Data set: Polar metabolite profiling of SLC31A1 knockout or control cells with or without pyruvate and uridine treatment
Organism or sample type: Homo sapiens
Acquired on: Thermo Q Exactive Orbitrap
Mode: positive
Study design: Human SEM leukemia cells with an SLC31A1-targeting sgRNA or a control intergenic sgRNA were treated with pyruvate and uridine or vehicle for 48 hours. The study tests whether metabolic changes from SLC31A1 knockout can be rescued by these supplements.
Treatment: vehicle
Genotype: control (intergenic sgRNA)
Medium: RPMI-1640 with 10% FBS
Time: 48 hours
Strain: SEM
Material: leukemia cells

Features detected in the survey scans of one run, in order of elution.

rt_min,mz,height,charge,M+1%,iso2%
4.17,414.028,9.2e4,-,-,-
4.17,293.195,2.6e4,-,-,-
4.19,210.133,3.9e4,-,-,-
4.19,262.201,3.8e4,-,-,-
4.19,256.082,2.6e4,-,-,-
4.22,128.034,5.3e4,-,-,-
4.22,129.066,3.7e4,-,-,-
4.22,347.107,3.6e4,-,-,-
4.22,185.100,2.6e4,-,-,-
4.24,246.097,4.4e4,-,-,-
4.24,192.138,3.2e4,-,-,-
4.24,278.086,3.1e4,-,-,-
4.27,218.139,7.4e4,-,-,-
4.27,810.004,7.1e4,-,-,-
4.27,413.780,6.0e4,-,-,-
4.27,306.081,4.6e4,-,-,-
4.27,576.003,3.9e4,-,-,-
4.27,222.122,3.7e4,-,-,-
4.27,198.076,3.0e4,-,-,-
4.29,184.108,4.1e4,-,-,-
4.29,115.087,3.9e4,-,-,-
4.29,286.139,3.0e4,-,-,-
4.29,186.149,2.6e4,-,-,-
4.32,199.071,3.1e4,-,-,-
4.32,338.034,2.5e4,-,-,-
4.34,384.294,3.5e4,-,-,-
4.34,403.004,3.0e4,-,-,-
4.34,310.110,2.7e4,-,-,-
4.37,90.547,3.4e4,-,-,-
4.37,772.577,3.1e4,-,-,-
4.37,797.618,2.9e4,-,-,-
4.37,763.591,2.8e4,-,-,-
4.39,414.042,8.9e4,-,-,-
4.39,212.103,7.4e4,-,-,-
4.39,90.218,5.8e4,-,-,-
4.39,785.581,3.6e4,-,-,-
4.39,770.557,3.4e4,-,-,-
4.39,245.113,3.2e4,-,-,-
4.39,114.055,2.9e4,-,-,-
4.39,336.023,2.9e4,-,-,-
